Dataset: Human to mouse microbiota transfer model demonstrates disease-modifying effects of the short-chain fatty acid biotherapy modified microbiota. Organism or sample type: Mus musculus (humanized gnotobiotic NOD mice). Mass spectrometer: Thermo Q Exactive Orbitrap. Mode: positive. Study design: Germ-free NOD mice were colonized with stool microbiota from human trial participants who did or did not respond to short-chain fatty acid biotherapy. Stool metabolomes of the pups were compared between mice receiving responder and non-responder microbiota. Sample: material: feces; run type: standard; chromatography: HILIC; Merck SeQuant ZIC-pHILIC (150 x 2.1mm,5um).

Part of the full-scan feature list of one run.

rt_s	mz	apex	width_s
828	343.1548	1.1e5	11
829	497.3383	3.2e5	43
829	670.7984	1.1e5	5
830	232.9914	1.6e5	8
830	124.0406	1.0e5	11
831	292.9089	2.5e5	34
831	303.1343	2.2e5	38
831	106.0864	1.3e5	10
831	235.1182	1.2e5	6
831	238.1443	1.1e5	9
832	372.2494	1.6e5	24
832	212.0134	1.2e5	12
833	300.7065	2.0e5	9
833	86.0966	1.3e5	51
833	116.0022	1.1e5	9
834	358.9185	2.0e5	50
834	654.8280	1.5e5	19
834	218.8960	1.2e5	6
835	157.1701	4.8e5	58
835	374.8580	4.6e5	138
835	234.1859	1.3e5	6
835	125.0379	1.2e5	14
835	142.1229	1.1e5	6
836	694.8478	1.5e5	32
836	149.1178	1.1e5	24
836	86.0603	1.1e5	8
836	246.1335	1.0e5	10
837	157.0978	1.5e5	8
837	147.1686	1.1e5	8
837	373.2586	1.1e5	16
838	279.1594	2.9e5	26
838	476.3298	2.2e5	15
838	142.0868	1.9e5	43
838	156.1022	1.8e5	30
838	140.0215	1.5e5	11
838	610.8663	1.5e5	30
838	186.1245	1.5e5	34
838	134.0604	1.2e5	18
838	340.3030	3.2e5	425
838	180.0524	1.7e5	13
